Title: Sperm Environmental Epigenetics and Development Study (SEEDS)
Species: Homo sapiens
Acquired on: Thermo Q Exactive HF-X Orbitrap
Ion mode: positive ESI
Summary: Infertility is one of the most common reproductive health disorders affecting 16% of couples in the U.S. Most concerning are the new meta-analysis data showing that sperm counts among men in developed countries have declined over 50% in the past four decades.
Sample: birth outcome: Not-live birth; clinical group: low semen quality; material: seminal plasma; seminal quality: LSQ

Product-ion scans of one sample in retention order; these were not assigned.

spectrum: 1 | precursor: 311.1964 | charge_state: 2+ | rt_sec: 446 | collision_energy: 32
507.3438 [37%]
443.3271 [28%]
296.9131 [20%]
263.6689 [24%]
261.6694 [20%]
257.6853 [21%]
254.6630 [39%]
245.6590 [19%]
241.1655 [27%]
240.6655 [100%]
232.1533 [35%]
231.6599 [31%]
226.6679 [59%]
223.1450 [32%]
213.1610 [23%]
99.0073 [22%]
87.0555 [57%]
84.0808 [22%]

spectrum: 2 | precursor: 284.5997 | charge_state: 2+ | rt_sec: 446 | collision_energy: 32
284.5995 [27%]
263.1069 [12%]
262.6051 [68%]
253.5993 [28%]
240.1038 [23%]
239.6024 [100%]
230.5970 [13%]
225.6055 [11%]
189.5760 [25%]
184.0870 [12%]
180.5709 [12%]
176.0701 [14%]
167.0658 [19%]
157.0614 [11%]
134.5522 [10%]
102.0549 [9%]
84.0445 [23%]
72.0809 [52%]

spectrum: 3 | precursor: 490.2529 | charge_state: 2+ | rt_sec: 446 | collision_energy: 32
519.3054 [6%]
501.2997 [5%]
490.2542 [100%]
481.7500 [7%]
481.2491 [12%]
446.3040 [4%]
426.2332 [5%]
425.7312 [17%]
416.7264 [9%]
361.2108 [5%]
352.2060 [8%]
130.0500 [6%]
129.1028 [4%]
110.0713 [5%]
102.0549 [7%]
86.0964 [4%]
84.0444 [11%]
70.0653 [5%]

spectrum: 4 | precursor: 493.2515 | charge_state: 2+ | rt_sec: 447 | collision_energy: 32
747.3690 [11%]
746.3685 [48%]
647.2998 [35%]
532.2731 [64%]
463.2173 [12%]
251.1387 [14%]
240.1342 [45%]
239.1508 [16%]
212.1394 [91%]
195.1133 [15%]
187.1082 [16%]
152.0707 [13%]
141.0658 [11%]
114.0553 [16%]
113.0710 [34%]
88.0394 [15%]
72.0808 [100%]
70.0652 [13%]

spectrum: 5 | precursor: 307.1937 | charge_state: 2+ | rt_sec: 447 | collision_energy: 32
372.2333 [10%]
371.2293 [57%]
354.2013 [10%]
312.1905 [10%]
262.1079 [13%]
261.1538 [21%]
209.0926 [11%]
208.1417 [11%]
207.1381 [100%]
189.1284 [17%]
179.1437 [16%]
171.1166 [18%]
161.1327 [25%]
147.1132 [17%]
138.0918 [24%]
129.1025 [22%]
123.0805 [14%]
84.0808 [23%]

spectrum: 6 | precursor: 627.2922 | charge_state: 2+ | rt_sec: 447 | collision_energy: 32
757.3801 [15%]
757.0511 [22%]
756.7162 [18%]
756.3656 [15%]
751.3774 [23%]
751.0456 [28%]
605.7955 [49%]
605.2982 [100%]
240.1336 [23%]
239.1785 [27%]
212.1408 [45%]
211.1806 [72%]
129.1023 [17%]
113.0711 [18%]
112.1122 [67%]
110.0715 [83%]
102.0550 [17%]
98.0965 [23%]

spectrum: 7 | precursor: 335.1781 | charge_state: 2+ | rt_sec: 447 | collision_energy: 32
533.1581 [26%]
319.1412 [37%]
317.2176 [54%]
301.1315 [28%]
299.2006 [83%]
281.1843 [32%]
261.0614 [58%]
156.0769 [100%]
136.0765 [88%]
110.0718 [58%]
107.0503 [30%]
93.0695 [29%]
81.0701 [32%]
55.1559 [25%]

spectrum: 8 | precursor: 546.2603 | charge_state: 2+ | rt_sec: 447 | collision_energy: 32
825.3913 [33%]
615.2515 [35%]
537.2910 [33%]
489.2661 [20%]
462.2950 [19%]
461.2817 [23%]
460.2805 [95%]
442.2737 [26%]
399.1989 [36%]
267.1341 [26%]
229.1180 [22%]
201.1233 [31%]
129.1023 [55%]
120.0812 [100%]
110.0714 [68%]
87.0553 [29%]
86.0965 [53%]
84.0809 [48%]

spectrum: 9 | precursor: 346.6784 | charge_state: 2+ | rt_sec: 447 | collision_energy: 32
340.2235 [43%]
329.1788 [41%]
328.6738 [76%]
302.7780 [34%]
217.2348 [39%]
156.0773 [46%]
131.0860 [35%]
130.0497 [55%]
110.0713 [68%]
91.6363 [36%]
90.0415 [35%]
84.0806 [59%]
84.0449 [100%]
72.0811 [77%]
62.4731 [31%]

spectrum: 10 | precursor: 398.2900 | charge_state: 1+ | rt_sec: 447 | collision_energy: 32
398.2913 [100%]
380.2801 [15%]
282.1976 [5%]
156.0758 [5%]
129.1033 [4%]
110.0717 [14%]
88.0396 [4%]
86.0966 [4%]
84.0806 [8%]
84.0445 [5%]
70.0653 [5%]

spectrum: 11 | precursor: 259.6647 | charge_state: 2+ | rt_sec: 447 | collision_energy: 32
259.6668 [14%]
251.1637 [16%]
251.1144 [85%]
250.6588 [100%]
242.6063 [9%]
241.6537 [18%]
229.6361 [11%]
229.1232 [9%]
227.6577 [17%]
219.6016 [11%]
213.9613 [13%]
208.6327 [17%]
195.0732 [11%]
170.1182 [12%]
130.0501 [12%]
85.0287 [9%]
84.0809 [23%]
81.0699 [16%]

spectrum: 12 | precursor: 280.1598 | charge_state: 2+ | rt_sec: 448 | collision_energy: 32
454.5949 [21%]
299.0616 [95%]
271.6585 [27%]
271.1538 [87%]
270.6763 [100%]
262.1505 [68%]
248.8975 [20%]
248.1640 [27%]
247.6707 [30%]
240.6548 [19%]
240.1531 [53%]
226.1582 [23%]
217.3888 [21%]
112.0876 [36%]
110.0718 [38%]
84.0808 [31%]
81.0704 [27%]
70.0652 [33%]

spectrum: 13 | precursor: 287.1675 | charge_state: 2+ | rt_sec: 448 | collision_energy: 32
287.1691 [5%]
278.6644 [16%]
278.1628 [61%]
269.6590 [27%]
269.1574 [94%]
260.6552 [4%]
260.1513 [14%]
255.6616 [16%]
255.1601 [49%]
246.6561 [26%]
246.1547 [100%]
237.1506 [7%]
232.1603 [5%]
197.1182 [5%]
190.1107 [7%]
156.0767 [8%]
110.0714 [23%]
69.0703 [4%]

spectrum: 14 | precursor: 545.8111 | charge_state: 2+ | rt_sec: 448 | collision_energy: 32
825.3871 [26%]
615.2470 [19%]
545.8110 [100%]
537.3020 [26%]
536.8055 [38%]
460.2802 [15%]
442.2711 [28%]
413.1958 [11%]
399.1985 [39%]
267.1339 [25%]
229.1175 [9%]
201.1239 [10%]
129.1024 [21%]
120.0813 [77%]
110.0715 [26%]
87.0554 [18%]
86.0965 [26%]
84.0809 [20%]

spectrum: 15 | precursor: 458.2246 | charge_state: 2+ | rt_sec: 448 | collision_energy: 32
648.3016 [17%]
647.2997 [100%]
532.2718 [45%]
440.2111 [29%]
433.2003 [11%]
422.2020 [12%]
416.1775 [10%]
269.1452 [9%]
241.1568 [63%]
239.1525 [9%]
197.1639 [36%]
187.1080 [21%]
142.0863 [55%]
110.0715 [20%]
98.0965 [44%]
96.0812 [9%]
72.0808 [92%]
70.0654 [10%]

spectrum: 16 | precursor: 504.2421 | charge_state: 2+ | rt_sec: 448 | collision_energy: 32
486.2693 [5%]
460.2865 [100%]
459.2832 [45%]
442.2755 [28%]
441.2729 [13%]
439.7220 [2%]
330.1842 [3%]
329.1820 [3%]
318.1880 [3%]
317.1813 [3%]
201.1244 [5%]
156.0766 [4%]
129.1027 [3%]
110.0714 [9%]
86.0965 [4%]
84.0809 [2%]
84.0448 [2%]
72.0808 [2%]

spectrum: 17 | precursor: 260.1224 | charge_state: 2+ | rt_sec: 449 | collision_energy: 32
260.1223 [36%]
251.6182 [26%]
251.1619 [13%]
251.1155 [100%]
250.6602 [71%]
241.6555 [18%]
231.9709 [14%]
229.1235 [14%]
228.6095 [12%]
227.9392 [12%]
213.9602 [20%]
203.9394 [13%]
195.6031 [12%]
185.9282 [11%]
130.0506 [15%]
85.0286 [15%]
84.0810 [26%]
81.0700 [13%]

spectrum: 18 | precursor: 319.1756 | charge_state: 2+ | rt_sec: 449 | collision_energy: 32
322.9536 [19%]
310.1858 [28%]
309.6892 [31%]
304.9463 [19%]
301.1899 [23%]
300.6940 [67%]
292.1651 [29%]
291.6830 [28%]
278.6557 [22%]
220.8840 [30%]
218.8687 [34%]
202.8729 [28%]
169.0899 [19%]
168.5870 [90%]
156.0768 [92%]
110.0717 [100%]
84.0803 [50%]
84.0444 [25%]

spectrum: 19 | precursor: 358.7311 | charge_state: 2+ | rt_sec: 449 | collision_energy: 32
503.3263 [6%]
502.3237 [27%]
484.3133 [5%]
260.1968 [16%]
243.1334 [14%]
215.1391 [35%]
197.1283 [6%]
188.1473 [7%]
187.1441 [100%]
147.1129 [23%]
142.1227 [7%]
130.0863 [12%]
129.1023 [16%]
101.0709 [12%]
86.0964 [40%]
84.0807 [10%]
84.0443 [9%]
74.0601 [19%]

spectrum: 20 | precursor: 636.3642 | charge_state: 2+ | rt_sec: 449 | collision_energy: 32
1059.5677 [28%]
931.5117 [42%]
636.3558 [40%]
530.2869 [29%]
521.2834 [43%]
459.2990 [23%]
360.2265 [37%]
261.1554 [48%]
231.0972 [22%]
213.1596 [49%]
185.1648 [100%]
147.1136 [19%]
147.0772 [22%]
130.0501 [28%]
129.1022 [43%]
110.0715 [30%]
102.0551 [18%]
101.0711 [54%]

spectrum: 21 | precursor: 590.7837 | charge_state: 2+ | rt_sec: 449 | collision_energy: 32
898.4475 [11%]
897.4437 [34%]
798.3743 [22%]
669.3335 [12%]
590.7852 [11%]
569.2894 [52%]
568.7888 [100%]
241.1308 [10%]
240.1342 [48%]
212.1395 [80%]
201.1235 [11%]
195.1129 [11%]
156.0770 [53%]
152.0706 [9%]
141.0660 [9%]
114.0553 [11%]
113.0710 [27%]
110.0715 [46%]

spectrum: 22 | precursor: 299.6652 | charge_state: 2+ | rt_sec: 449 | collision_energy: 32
434.2434 [39%]
424.2587 [17%]
406.2492 [34%]
299.6666 [23%]
291.1578 [30%]
290.6608 [48%]
283.0425 [16%]
282.1481 [35%]
281.0511 [30%]
273.1368 [17%]
268.1522 [19%]
141.0904 [14%]
130.0498 [47%]
110.0714 [28%]
102.0551 [34%]
101.0712 [41%]
84.0444 [100%]
81.0701 [18%]

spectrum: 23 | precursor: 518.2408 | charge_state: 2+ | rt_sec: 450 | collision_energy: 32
833.4160 [37%]
733.3735 [33%]
732.3684 [100%]
669.3527 [42%]
603.3243 [77%]
509.2381 [42%]
457.2051 [32%]
205.0972 [48%]
203.0663 [59%]
200.0554 [27%]
188.0707 [83%]
171.0765 [27%]
120.0811 [51%]
110.0714 [59%]
105.0660 [40%]
86.0967 [32%]
84.0444 [37%]
72.0810 [27%]

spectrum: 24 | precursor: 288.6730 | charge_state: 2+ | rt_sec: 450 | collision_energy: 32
288.6730 [67%]
280.1705 [34%]
279.6681 [100%]
271.1714 [9%]
270.6674 [13%]
262.1519 [9%]
259.1472 [6%]
258.6487 [11%]
256.6682 [6%]
237.6398 [15%]
227.1462 [6%]
112.0869 [6%]
87.0793 [6%]
85.0647 [7%]
84.0810 [11%]
81.0698 [20%]
70.0654 [11%]
67.0547 [6%]

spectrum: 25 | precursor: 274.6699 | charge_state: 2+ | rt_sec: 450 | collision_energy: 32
274.6714 [44%]
266.1651 [19%]
265.6649 [70%]
260.9009 [10%]
244.6429 [7%]
242.6627 [8%]
216.1363 [7%]
215.1280 [39%]
215.0581 [9%]
167.0353 [9%]
121.0285 [7%]
113.0970 [9%]
85.0642 [6%]
85.0285 [100%]
84.0809 [34%]
81.0701 [11%]
67.0546 [6%]
60.0812 [9%]

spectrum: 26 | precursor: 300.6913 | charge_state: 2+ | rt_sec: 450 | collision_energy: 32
435.2455 [24%]
428.2925 [13%]
408.2658 [15%]
300.6924 [77%]
291.6911 [31%]
291.1572 [34%]
282.1496 [12%]
268.1554 [13%]
211.1337 [21%]
156.0777 [21%]
141.0907 [25%]
130.0865 [13%]
130.0501 [25%]
110.0717 [51%]
102.0553 [14%]
101.0712 [19%]
84.0808 [100%]
84.0443 [50%]

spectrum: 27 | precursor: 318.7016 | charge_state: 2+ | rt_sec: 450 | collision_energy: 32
310.1920 [25%]
309.6977 [28%]
301.1984 [20%]
300.6915 [75%]
292.1817 [12%]
291.6848 [17%]
284.1745 [14%]
220.8855 [13%]
218.8689 [13%]
169.0895 [12%]
168.5872 [100%]
164.0823 [12%]
156.0766 [33%]
136.0870 [14%]
121.1017 [17%]
110.0715 [52%]
93.0702 [14%]
84.0809 [46%]

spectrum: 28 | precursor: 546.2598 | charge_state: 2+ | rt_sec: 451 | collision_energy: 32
826.3876 [9%]
825.3879 [31%]
797.3857 [8%]
615.2496 [24%]
598.2339 [8%]
472.7346 [9%]
413.1975 [11%]
399.6988 [13%]
399.1988 [52%]
390.6865 [8%]
356.6541 [9%]
267.1340 [33%]
249.1240 [10%]
120.0814 [100%]
120.0654 [13%]
110.0714 [26%]
87.0556 [12%]
86.0965 [16%]

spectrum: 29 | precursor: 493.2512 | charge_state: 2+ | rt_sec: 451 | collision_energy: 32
746.3720 [45%]
647.2977 [28%]
581.0057 [17%]
532.2816 [38%]
483.7630 [19%]
240.1356 [28%]
212.1400 [59%]
201.1235 [60%]
156.0764 [32%]
129.1027 [29%]
113.0712 [22%]
110.0717 [100%]
88.0393 [28%]
86.0963 [48%]
84.0811 [39%]
84.0445 [33%]
72.0810 [63%]
70.0654 [28%]

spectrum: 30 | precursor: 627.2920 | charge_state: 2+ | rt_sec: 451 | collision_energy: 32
609.3629 [66%]
608.3555 [100%]
605.8019 [12%]
605.2981 [28%]
591.3331 [13%]
269.1131 [11%]
257.1125 [8%]
240.1353 [8%]
212.1389 [10%]
211.1814 [12%]
147.0770 [14%]
136.0756 [10%]
130.0501 [10%]
129.1024 [24%]
120.0809 [26%]
112.1120 [10%]
110.0716 [49%]
101.0711 [12%]

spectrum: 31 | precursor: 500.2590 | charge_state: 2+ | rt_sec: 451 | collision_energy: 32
869.4410 [10%]
761.3863 [19%]
760.3850 [68%]
661.3165 [38%]
532.2734 [31%]
251.1391 [12%]
241.1321 [10%]
240.1343 [54%]
229.1191 [12%]
212.1397 [100%]
201.1237 [14%]
195.1134 [16%]
152.0707 [11%]
114.0555 [15%]
113.0711 [30%]
88.0395 [14%]
72.0809 [92%]
70.0655 [13%]

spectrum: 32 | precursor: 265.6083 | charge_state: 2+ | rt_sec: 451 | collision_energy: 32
426.1238 [18%]
409.1151 [4%]
408.1156 [19%]
250.0945 [7%]
249.5950 [30%]
247.5975 [3%]
241.0927 [18%]
240.5900 [100%]
232.0869 [6%]
231.5849 [19%]
228.5715 [9%]
220.0687 [5%]
219.5666 [29%]
211.0637 [3%]
210.5623 [12%]
200.5581 [10%]
191.5521 [6%]
55.0545 [15%]

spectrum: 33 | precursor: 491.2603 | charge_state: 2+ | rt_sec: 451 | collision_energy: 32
521.3225 [5%]
503.3073 [5%]
491.2606 [100%]
482.7568 [5%]
482.2552 [12%]
475.9042 [7%]
427.2413 [5%]
426.7393 [17%]
417.7347 [9%]
362.2184 [4%]
353.2111 [7%]
130.0489 [4%]
110.0714 [13%]
102.0548 [7%]
86.0964 [5%]
84.0445 [8%]
72.0809 [6%]
70.0654 [5%]

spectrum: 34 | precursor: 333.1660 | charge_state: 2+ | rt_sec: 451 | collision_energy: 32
438.2181 [11%]
437.2137 [54%]
315.6495 [11%]
315.1941 [29%]
297.1848 [21%]
280.6450 [13%]
259.1697 [8%]
254.1510 [8%]
229.1211 [8%]
201.1235 [100%]
183.1142 [14%]
156.1012 [8%]
156.0768 [92%]
141.1014 [12%]
141.0671 [11%]
110.0714 [55%]
88.0391 [17%]
86.0965 [35%]

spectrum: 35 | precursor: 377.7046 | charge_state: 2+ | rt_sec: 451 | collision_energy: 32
582.2744 [4%]
377.7064 [50%]
369.1943 [12%]
368.7014 [8%]
356.1947 [14%]
355.6917 [50%]
347.6802 [25%]
347.1786 [100%]
346.6877 [16%]
310.1055 [4%]
181.0964 [10%]
156.0769 [4%]
143.1181 [7%]
129.1020 [6%]
110.0716 [8%]
99.0555 [3%]
86.0964 [15%]
84.0808 [20%]

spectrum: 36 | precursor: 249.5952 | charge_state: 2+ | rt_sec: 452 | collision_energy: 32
408.1198 [11%]
249.5956 [42%]
241.0959 [19%]
240.5901 [100%]
232.0792 [14%]
231.5859 [23%]
219.5697 [27%]
210.5605 [14%]
208.8849 [8%]
200.5603 [11%]
174.4082 [8%]
172.6211 [8%]
136.3465 [7%]
110.0718 [8%]
84.9595 [8%]
80.2645 [7%]
55.0549 [16%]

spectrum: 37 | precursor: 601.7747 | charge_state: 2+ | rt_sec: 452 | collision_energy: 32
601.7808 [34%]
580.2786 [53%]
579.7798 [100%]
511.7491 [16%]
511.2503 [50%]
508.3434 [6%]
507.3469 [9%]
235.1457 [5%]
212.1407 [6%]
201.1236 [6%]
156.0771 [8%]
136.0753 [16%]
129.1022 [17%]
110.0714 [51%]
101.0709 [8%]
86.0965 [21%]
84.0809 [11%]
84.0446 [19%]

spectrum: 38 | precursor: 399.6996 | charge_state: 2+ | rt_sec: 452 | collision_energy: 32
399.6977 [41%]
391.1935 [13%]
390.6954 [38%]
381.6859 [15%]
381.1376 [18%]
377.7006 [13%]
369.1996 [19%]
368.6995 [54%]
284.1959 [12%]
173.1295 [14%]
171.1134 [20%]
156.0777 [60%]
136.0750 [18%]
116.0704 [15%]
112.1122 [18%]
110.0716 [100%]
86.0964 [52%]
84.0443 [18%]

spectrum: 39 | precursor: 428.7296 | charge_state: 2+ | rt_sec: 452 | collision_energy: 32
617.3257 [46%]
518.2588 [30%]
403.2302 [83%]
398.6941 [26%]
287.1347 [16%]
274.1873 [29%]
251.1388 [17%]
240.1338 [29%]
239.1491 [13%]
212.1395 [82%]
195.1133 [17%]
187.1074 [16%]
152.0708 [15%]
114.0553 [19%]
113.0710 [30%]
88.0394 [15%]
72.0809 [100%]
70.0653 [12%]

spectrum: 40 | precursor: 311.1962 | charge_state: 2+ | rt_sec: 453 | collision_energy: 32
466.3202 [3%]
352.2503 [4%]
334.2405 [5%]
311.1997 [100%]
302.6934 [5%]
302.1904 [11%]
288.6941 [20%]
288.1935 [60%]
279.6885 [14%]
279.1877 [27%]
265.6931 [6%]
265.1913 [20%]
256.6855 [11%]
256.1857 [35%]
247.1844 [4%]
154.0742 [4%]
110.0711 [13%]
69.0699 [7%]

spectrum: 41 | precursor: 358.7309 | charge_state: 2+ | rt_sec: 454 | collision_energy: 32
502.3194 [33%]
484.3175 [7%]
302.8276 [11%]
260.1969 [18%]
243.1343 [8%]
215.9341 [10%]
215.1401 [33%]
197.1289 [9%]
187.1441 [100%]
170.6185 [9%]
147.1132 [21%]
130.0866 [15%]
129.1020 [14%]
101.0703 [11%]
86.0965 [36%]
84.0805 [13%]
84.0438 [13%]
74.0598 [20%]

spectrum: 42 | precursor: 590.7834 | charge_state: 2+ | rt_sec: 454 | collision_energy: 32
898.4308 [12%]
897.4444 [37%]
798.3666 [24%]
669.3305 [11%]
569.2881 [54%]
568.7884 [100%]
560.2757 [10%]
240.1349 [34%]
213.1256 [8%]
212.1398 [57%]
201.1237 [9%]
195.1129 [9%]
156.0769 [37%]
129.1025 [7%]
113.0714 [18%]
110.0712 [47%]
86.0961 [11%]
84.0443 [13%]

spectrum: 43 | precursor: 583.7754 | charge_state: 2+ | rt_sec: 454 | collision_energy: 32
884.4318 [9%]
883.4278 [27%]
784.3608 [21%]
669.3312 [26%]
583.7762 [8%]
562.2819 [48%]
561.7805 [100%]
553.2674 [9%]
532.2689 [16%]
531.7484 [8%]
240.1342 [32%]
239.1508 [9%]
212.1393 [58%]
195.1129 [8%]
156.0769 [39%]
114.0553 [7%]
113.0709 [19%]
110.0713 [32%]

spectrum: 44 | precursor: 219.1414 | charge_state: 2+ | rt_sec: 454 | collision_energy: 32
219.1411 [30%]
210.6376 [17%]
210.1364 [70%]
205.0125 [16%]
201.6339 [10%]
201.1308 [51%]
187.0015 [8%]
166.0917 [8%]
162.0886 [8%]
160.0925 [11%]
159.0837 [19%]
153.5853 [14%]
153.0841 [100%]
147.0841 [40%]
139.0865 [9%]
132.0789 [65%]
126.0786 [11%]
114.1029 [9%]

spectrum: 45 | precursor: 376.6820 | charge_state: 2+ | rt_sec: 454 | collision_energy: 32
454.2418 [21%]
437.2148 [7%]
340.1975 [9%]
271.1288 [24%]
269.1615 [9%]
253.1184 [18%]
227.1397 [21%]
209.1293 [8%]
186.0874 [10%]
166.0865 [7%]
158.0926 [9%]
156.1018 [8%]
156.0770 [100%]
140.0346 [6%]
112.1118 [11%]
110.0714 [58%]
88.0395 [14%]
86.0965 [46%]

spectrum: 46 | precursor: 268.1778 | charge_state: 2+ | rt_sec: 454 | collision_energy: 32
259.6725 [14%]
259.1729 [37%]
250.6691 [28%]
250.1674 [100%]
241.1624 [4%]
237.6783 [6%]
237.1783 [19%]
228.6738 [9%]
228.1732 [30%]
201.1315 [5%]
194.1216 [8%]
181.1338 [23%]
172.1284 [11%]
123.0920 [5%]
114.1029 [10%]
112.0864 [6%]
70.0650 [7%]
69.0700 [5%]

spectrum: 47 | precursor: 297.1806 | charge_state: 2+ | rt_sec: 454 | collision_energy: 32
479.3127 [5%]
433.3045 [4%]
300.0619 [7%]
299.0616 [100%]
288.6931 [5%]
283.0308 [19%]
281.0517 [21%]
279.1737 [5%]
267.6625 [4%]
266.9935 [4%]
265.0205 [6%]
244.6598 [8%]
235.6532 [6%]
226.6495 [4%]
225.0438 [3%]
87.0553 [4%]
84.0806 [3%]
73.0468 [3%]

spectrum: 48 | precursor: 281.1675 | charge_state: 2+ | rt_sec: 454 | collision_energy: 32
299.0617 [100%]
283.0306 [14%]
272.6649 [17%]
272.1624 [36%]
263.1566 [29%]
254.1500 [14%]
249.1593 [20%]
241.6629 [29%]
241.1627 [90%]
240.1545 [14%]
232.1566 [38%]
227.1680 [29%]
220.1404 [20%]
136.0757 [85%]
114.1024 [19%]
112.0870 [11%]
81.0697 [13%]
70.0651 [15%]

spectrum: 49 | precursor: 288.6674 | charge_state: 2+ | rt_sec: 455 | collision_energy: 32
288.6711 [43%]
280.1680 [31%]
279.6629 [100%]
279.1692 [8%]
271.1662 [10%]
270.6603 [15%]
258.6396 [11%]
256.6593 [11%]
247.6542 [17%]
237.6341 [11%]
234.6653 [36%]
225.6580 [9%]
199.1449 [12%]
109.0644 [9%]
88.0393 [16%]
85.0654 [8%]
84.0807 [61%]
81.0696 [21%]

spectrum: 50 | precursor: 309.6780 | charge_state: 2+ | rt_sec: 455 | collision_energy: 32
309.6801 [29%]
301.1795 [23%]
300.6725 [33%]
293.1230 [34%]
291.6647 [23%]
291.1945 [22%]
287.1855 [47%]
278.1787 [26%]
273.1855 [34%]
255.1784 [34%]
249.0965 [21%]
168.5685 [32%]
160.0555 [100%]
156.0774 [37%]
147.0764 [21%]
121.1019 [29%]
110.0722 [57%]
93.0703 [21%]

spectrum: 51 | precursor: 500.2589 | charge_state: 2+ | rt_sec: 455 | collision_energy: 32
494.5920 [27%]
494.2559 [14%]
482.3333 [42%]
481.3298 [33%]
235.1189 [13%]
231.1140 [20%]
212.1355 [18%]
201.1246 [43%]
156.0779 [24%]
129.1028 [36%]
120.0812 [33%]
110.0716 [100%]
88.0393 [11%]
86.0969 [42%]
84.0807 [45%]
84.0450 [34%]
72.0810 [28%]
70.0649 [38%]

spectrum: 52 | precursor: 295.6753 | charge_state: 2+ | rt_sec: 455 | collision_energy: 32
295.6755 [57%]
287.1736 [32%]
286.6702 [100%]
278.1646 [15%]
277.6639 [39%]
265.6463 [15%]
264.1703 [15%]
263.6675 [47%]
255.1652 [16%]
254.6623 [42%]
241.1657 [18%]
240.6649 [45%]
199.1469 [13%]
130.0505 [17%]
102.0553 [31%]
84.0809 [37%]
84.0444 [50%]
81.0698 [15%]

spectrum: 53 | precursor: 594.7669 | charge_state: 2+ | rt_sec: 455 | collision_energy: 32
683.0156 [6%]
594.7707 [28%]
577.3164 [7%]
573.2717 [42%]
572.7723 [100%]
532.2734 [4%]
504.7443 [14%]
504.2433 [38%]
476.2101 [7%]
439.7184 [5%]
212.1393 [7%]
156.0771 [7%]
136.0754 [6%]
129.1027 [5%]
110.0715 [30%]
86.0965 [15%]
84.0808 [4%]
84.0444 [6%]

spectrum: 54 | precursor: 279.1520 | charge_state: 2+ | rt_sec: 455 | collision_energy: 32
434.2442 [23%]
416.2280 [9%]
406.2471 [18%]
270.6487 [33%]
270.1468 [100%]
261.1424 [31%]
247.1450 [9%]
243.1056 [7%]
228.1184 [10%]
149.0233 [44%]
110.0717 [25%]
109.0649 [10%]
106.0503 [30%]
95.0608 [10%]
93.0709 [9%]
88.0396 [11%]
81.0702 [18%]
60.0446 [53%]

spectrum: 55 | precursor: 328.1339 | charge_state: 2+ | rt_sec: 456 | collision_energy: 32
543.1887 [4%]
542.1750 [15%]
524.1740 [4%]
412.1827 [4%]
411.0778 [6%]
383.0896 [7%]
328.1339 [100%]
319.6244 [5%]
319.1309 [4%]
282.0395 [7%]
156.0771 [8%]
136.0766 [5%]
132.1022 [4%]
110.0710 [9%]
98.9844 [5%]
86.0965 [62%]
85.0282 [9%]
84.0442 [12%]

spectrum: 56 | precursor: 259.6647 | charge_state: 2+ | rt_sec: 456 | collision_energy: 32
259.6651 [70%]
251.1620 [36%]
250.6624 [100%]
250.1700 [41%]
236.1344 [76%]
231.9725 [59%]
227.1286 [45%]
218.8681 [38%]
218.1228 [34%]
213.9606 [76%]
213.9205 [29%]
203.9384 [63%]
185.9299 [52%]
183.9130 [37%]
177.1036 [29%]
168.9255 [31%]
85.0285 [30%]
84.0812 [79%]

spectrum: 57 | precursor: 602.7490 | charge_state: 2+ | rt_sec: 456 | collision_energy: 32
602.7545 [15%]
581.2552 [20%]
580.7561 [38%]
512.2220 [6%]
374.1790 [6%]
353.1634 [8%]
237.1247 [13%]
209.1397 [6%]
201.1242 [12%]
156.0771 [19%]
136.0753 [24%]
129.1021 [13%]
111.0742 [5%]
110.0715 [100%]
101.0712 [8%]
86.0965 [32%]
84.0809 [13%]
84.0447 [17%]

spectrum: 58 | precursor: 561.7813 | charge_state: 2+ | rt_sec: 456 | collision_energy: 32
884.4304 [12%]
883.4329 [34%]
784.3615 [20%]
669.3328 [25%]
561.7824 [100%]
540.2634 [11%]
539.2438 [14%]
532.2661 [21%]
531.7464 [11%]
240.1345 [38%]
212.1397 [68%]
156.0770 [42%]
129.1023 [15%]
120.0810 [11%]
113.0710 [23%]
110.0715 [64%]
86.0965 [14%]
84.0447 [13%]

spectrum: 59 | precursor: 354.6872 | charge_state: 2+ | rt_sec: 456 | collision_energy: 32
454.2430 [14%]
348.2032 [21%]
337.1618 [23%]
227.1395 [72%]
209.1283 [15%]
203.1056 [11%]
195.0859 [15%]
178.0590 [14%]
156.0775 [100%]
136.0772 [11%]
129.1023 [10%]
114.0544 [10%]
112.1123 [30%]
110.0707 [60%]
91.0552 [9%]
86.0965 [32%]

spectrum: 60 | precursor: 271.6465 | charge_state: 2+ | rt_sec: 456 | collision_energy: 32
292.7614 [42%]
257.9060 [100%]
256.9045 [62%]
203.8820 [52%]
201.9173 [54%]
195.9439 [41%]
177.3764 [48%]
121.1012 [42%]
110.0719 [93%]
105.0707 [43%]
74.9911 [37%]
73.8478 [42%]
63.5461 [41%]
59.3725 [45%]
